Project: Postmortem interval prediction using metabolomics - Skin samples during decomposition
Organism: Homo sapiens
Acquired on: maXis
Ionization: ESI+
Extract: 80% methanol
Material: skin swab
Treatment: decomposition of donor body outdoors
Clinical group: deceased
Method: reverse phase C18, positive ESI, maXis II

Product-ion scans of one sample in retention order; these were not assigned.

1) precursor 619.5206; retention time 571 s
m/z	Intensity [%]
619.5183	100
601.4944	93
601.5204	70
602.5360	50
95.0831	48
227.2003	42
602.4998	42
617.5127	40
339.2877	36
236.2520	35
227.1725	31
277.2111	28
265.1885	27
281.2127	27
161.1353	26
209.0763	26
204.1243	26
153.0151	25
604.5636	25
280.2428	24
423.3600	23
463.4108	23
535.4426	23
275.2437	22
292.9279	22
309.1989	22
415.3470	22
491.4195	22
348.2941	22
527.4919	22
97.1028	21
164.1590	21
175.1153	21
331.9621	20
505.3690	20
509.4512	20

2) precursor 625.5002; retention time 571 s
m/z	Intensity [%]
625.5002	100
623.4802	9
341.2062	5
331.3359	5
267.1850	4
229.1586	4
295.7758	4
279.2299	4
345.1925	4
338.2889	4
274.9373	4
407.2644	4
549.4462	4
623.4024	4
317.1588	3
173.0945	3
229.8951	3
363.2215	3
467.4016	3
268.1977	3
588.4668	3
351.1964	3
623.3722	3
383.3138	3
333.2932	3
269.2347	2
622.9762	2
311.2086	2
385.3637	2
582.4507	2
583.4990	2
411.3618	2
443.3354	2
605.4402	2
344.2382	2
584.4821	2

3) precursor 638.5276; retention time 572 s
m/z	Intensity [%]
297.2430	100
279.2336	50
298.2426	23
635.5201	19
636.5176	16
261.2163	16
251.2359	13
183.1408	13
279.1716	9
636.3755	7
236.0920	7
638.5275	6
295.2267	6
618.4957	6
299.2503	6
190.0241	6
339.2147	6
149.1312	6
383.2417	6
620.4796	6
635.4302	5
636.4586	5
213.1134	5
284.1005	5
197.1287	5
233.2348	5
398.1964	5
184.1411	5
181.1204	5
618.4595	5
297.1019	5
153.1284	5
297.2906	5
308.2728	5
262.2280	4
264.0522	4

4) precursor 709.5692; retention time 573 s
m/z	Intensity [%]
709.5612	100
365.1357	46
227.1660	19
236.1348	18
366.1524	18
706.5385	12
227.1924	11
141.0906	10
284.1923	9
370.2360	9
280.2463	8
339.3167	8
707.5131	7
268.1514	7
405.1930	7
488.3440	7
425.2442	7
237.1473	6
227.1242	6
319.2699	6
365.9815	6
474.3737	6
367.1524	6
407.3285	6
437.3919	6
313.2799	6
427.3001	6
485.3309	6
236.1575	5
366.1186	5
388.9350	5
454.3270	5
429.2494	5
547.4535	5
707.4650	5
412.2895	5

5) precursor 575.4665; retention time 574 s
m/z	Intensity [%]
575.4658	100
319.2238	11
263.2274	5
227.1828	4
161.1426	4
572.4700	3
573.4392	3
320.2382	3
360.2509	3
227.2085	3
320.1907	3
365.1325	3
247.1553	3
177.1303	3
228.2017	3
155.0534	3
366.1467	3
459.3996	2
573.3944	2
145.0964	2
169.1608	2
295.2104	2
210.0573	2
573.4933	2
245.2263	2
292.1675	2
319.1858	2
217.1315	2
464.3601	2
555.4334	2
297.2469	2
279.2326	2
265.1447	2
475.9679	2
245.2099	2
553.4181	2

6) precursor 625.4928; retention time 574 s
m/z	Intensity [%]
625.4992	100
623.4867	8
97.1056	6
136.1240	5
278.2124	5
277.1643	4
420.4352	4
323.2473	3
286.2245	3
364.2041	3
591.4858	3
381.2153	3
411.3868	3
168.1388	3
338.2439	3
505.3228	3
166.1609	3
193.1214	3
230.7877	3
623.5500	3
623.0150	3
310.1616	3
341.1320	3
495.3434	3
194.1286	2
349.9738	2
423.3429	2
308.2121	2
425.3185	2
442.3303	2
609.5121	2
342.2097	2
540.0185	2
622.5054	2
315.1749	2
609.5341	2

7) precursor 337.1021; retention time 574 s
m/z	Intensity [%]
93.0707	100
96.0894	71
271.1548	60
335.1456	60
335.1841	46

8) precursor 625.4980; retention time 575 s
m/z	Intensity [%]
625.5020	100
342.2141	4
623.5341	4
623.0336	4
297.2937	4
622.0418	4
289.9545	4
622.9108	4
623.4266	4
278.2368	3
279.2242	3
98.1022	3
167.0988	3
622.4899	3
376.3443	3
313.2829	3
604.4923	3
395.2746	3
357.3070	3
94.0764	3
293.1225	3
425.3170	3
295.1766	3
455.9883	3
224.0707	2
431.3073	2
196.1041	2
411.3288	2
606.4223	2
339.2664	2
397.2844	2
533.3563	2
607.4000	2
593.1549	2
343.2188	2
317.1750	2

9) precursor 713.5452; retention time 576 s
m/z	Intensity [%]
713.5455	100
710.5732	13
711.5201	13
710.6013	12
171.1045	11
236.1532	9
317.1303	9
438.2340	9
711.4387	8
208.1749	8
485.2777	8
711.5864	8
347.2242	8
371.2453	8
513.2317	8
473.3488	7
294.1602	7
309.2669	6
357.1968	6
462.3531	6
474.3836	6
485.2539	6
511.3504	6
643.4980	6
353.2415	6
181.0001	5
305.1411	5
549.3706	5
429.2425	5
451.3096	5
514.3383	5
429.1496	5
286.2480	5
307.2375	4
310.2906	4
470.3000	4

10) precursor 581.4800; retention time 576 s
m/z	Intensity [%]
581.4726	100
297.2539	12
297.2297	12
233.2299	11
395.3864	8
130.0504	8
141.1280	7
279.2466	7
563.4624	7
579.4717	7
95.0856	7
106.0661	7
261.2217	7
184.1334	6
279.1822	6
281.2509	6
567.4557	6
196.1348	5
189.1021	5
252.2523	5
163.1490	5
175.1368	5
299.2619	5
578.4805	5
263.2428	5
167.1380	5
175.0844	5
170.1188	4
111.1213	4
267.1436	4
251.2397	4
538.9503	4
215.0885	4
278.2776	4
280.2407	4
323.2535	3

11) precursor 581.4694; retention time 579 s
m/z	Intensity [%]
581.4719	100
262.2563	16
562.5073	16
579.4902	8
561.4898	7
250.2473	7
109.1059	7
191.1180	6
431.9196	6
563.4988	6
289.1731	6
519.4576	6
544.5103	6
324.2919	6
295.1949	5
206.2023	5
279.2256	5
399.3053	5
545.4982	5
278.2400	5
95.0821	5
183.1417	5
453.2915	4
253.1848	4
298.2222	4
449.3330	4
280.2677	4
280.1940	4
280.2478	4
299.2484	4
223.1795	4
521.4753	3
553.9639	3
579.5339	3
579.3636	3
173.1185	3

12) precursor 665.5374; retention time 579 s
m/z	Intensity [%]
227.1974	100
663.4929	84
207.1321	66
267.1508	58
109.1046	49
663.4263	44
281.1189	42
97.0613	39
243.1253	38
227.1682	36
366.1380	35
159.1120	35
189.1124	33
480.3797	33
323.2484	32
387.2721	32
205.1951	31
146.0422	30
269.1873	30
520.4306	30
239.1224	29
441.3315	29
280.2716	28
250.2556	27
409.1978	27
409.3320	27
409.2341	26
647.4820	26
207.0909	24
262.2148	24
227.1092	23
233.1610	23
443.3361	23
507.3542	21
663.7948	21
313.1914	20

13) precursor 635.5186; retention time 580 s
m/z	Intensity [%]
339.2915	100
617.5178	75
632.4825	66
633.5024	64
279.2354	35
618.5096	35
353.2692	33
279.2118	31
633.4498	26
340.2997	24
111.0803	20
297.2539	20
619.5257	20
265.2495	19
154.1331	19
617.4339	18
633.5638	18
193.1508	16
277.2373	16
379.2758	16
295.2980	16
233.2142	16
234.0265	16
169.1580	15
221.1116	15
340.2728	15
325.2059	14
183.1413	14
355.2729	14
225.0773	14
620.5386	14
175.1335	14
234.2239	14
424.2071	13
353.2270	13
633.3699	13

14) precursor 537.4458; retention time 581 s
m/z	Intensity [%]
537.4404	100
521.3705	33
302.1903	22
455.4746	19
281.2956	18
205.1932	18
535.4385	17
270.2389	16
534.3327	14
262.2511	13
415.7942	11
535.3439	10
395.1362	9
251.1742	9
254.2438	9
369.1259	7
280.8778	3

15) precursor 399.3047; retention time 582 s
m/z	Intensity [%]
399.3005	100
397.3847	15
380.2814	10

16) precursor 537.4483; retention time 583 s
m/z	Intensity [%]
537.4534	100
339.3000	12
281.2709	9
518.3996	9
281.2221	8
535.4872	8
535.3857	8
380.2790	8
444.7948	7
499.4183	7
231.1494	7
535.3066	7
404.8243	6
516.4442	6
489.8318	5
342.3069	5
280.2224	3

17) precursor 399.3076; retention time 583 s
m/z	Intensity [%]
399.3048	100
255.2066	13
397.2867	12
257.1598	12
397.1909	11
337.0746	11
369.1999	8
265.2389	8

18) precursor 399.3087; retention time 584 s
m/z	Intensity [%]
399.3074	100
111.1224	17
163.0726	11
299.1592	11

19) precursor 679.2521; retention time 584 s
m/z	Intensity [%]
365.1258	100
337.0915	59
366.1342	43
243.1026	19
342.2464	13
471.3317	13
676.4528	12
435.3184	12
677.4973	11
393.2725	11
366.0848	11
167.1471	10
318.2108	10
337.0615	10
221.1377	10
338.0809	10
676.5474	9
163.1474	9
308.2375	9
95.0642	9
223.1263	9
342.2909	9
365.0730	8
522.4489	8
215.1613	8
261.2324	8
403.2985	8
419.0002	7
261.1459	6
366.3441	6
367.1441	6
398.2414	6
365.0490	5
677.4267	5
482.0831	5
338.1094	5

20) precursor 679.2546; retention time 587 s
m/z	Intensity [%]
365.1353	100
337.1007	55
366.1347	24
338.1043	17
365.0707	11
367.1382	9
339.2696	7
399.3038	6
95.0831	6
366.1008	6
665.4187	6
677.5027	6
677.5931	5
227.2032	5
267.1620	5
440.3064	5
113.0743	5
367.3281	5
449.3378	5
183.1025	4
299.2902	4
478.3919	4
380.2539	4
422.3395	4
338.0651	4
263.2393	4
423.3746	4
279.2136	4
427.2359	4
322.2303	3
475.3688	3
509.4211	3
561.4263	3
401.2621	3
341.2643	3
489.2549	3

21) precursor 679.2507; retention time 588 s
m/z	Intensity [%]
365.1359	100
337.1065	36
677.5171	15
366.1244	14
338.1077	14
677.5513	13
337.0679	6
365.0442	5
562.4273	5
393.2590	5
267.1268	4
521.3996	4
661.5260	4
293.1262	4
259.1910	4
367.1439	4
676.5282	4
100.1155	4
289.0832	3
478.2852	3
394.3132	3
677.4521	3
233.1688	3
398.3304	3
153.0954	3
353.2776	3
378.2359	3
117.0833	3
339.1195	3
365.2019	3
438.4333	3
261.1625	3
264.2742	3
475.2954	3
282.2072	3
379.2764	3

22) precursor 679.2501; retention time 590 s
m/z	Intensity [%]
365.1358	100
337.0924	36
366.1431	15
367.1421	10
366.0799	8
677.5173	7
338.1021	7
365.0391	7
365.0728	6
277.2166	6
337.0490	5
212.0981	4
243.0897	4
336.2214	4
435.3181	4
677.4413	4
235.1409	4
611.4225	4
268.1660	4
363.1747	4
279.2032	4
397.2256	4
324.2593	3
397.2872	3
676.5272	3
677.3688	3
221.1195	3
229.9946	3
251.1237	3
198.0434	3
255.1599	3
675.5129	3
677.5745	3
336.1870	3
378.1773	3
397.0274	3

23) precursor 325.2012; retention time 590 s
m/z	Intensity [%]
233.8986	100
323.2685	75
323.1999	53

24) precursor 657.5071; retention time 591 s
m/z	Intensity [%]
657.5032	100
655.5215	15
327.2361	13
301.1601	12
327.2142	11
265.1364	10
335.2155	10
346.1897	9
375.2648	9
289.1893	8
332.2937	8
655.5750	8
344.2226	7
175.1340	6
655.4767	6
319.2318	6
387.3027	5
654.4793	5
400.2248	5
221.1193	4
655.4188	4
193.8693	4
654.5395	3

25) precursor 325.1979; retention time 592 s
m/z	Intensity [%]
325.1942	100
323.1835	26
301.9800	17
260.8991	10

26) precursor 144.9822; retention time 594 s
m/z	Intensity [%]
121.9650	100
144.9812	80
131.9610	34
103.9493	16
135.9821	5
122.8621	2

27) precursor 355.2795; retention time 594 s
m/z	Intensity [%]
355.2767	100
218.9281	13
339.2307	11
353.0788	10
353.1954	8
352.1819	4

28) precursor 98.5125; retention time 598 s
m/z	Intensity [%]
87.0001	100
97.0066	49
95.0593	40
96.0111	39

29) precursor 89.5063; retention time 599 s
m/z	Intensity [%]
87.0050	100
77.9995	9
79.0009	4
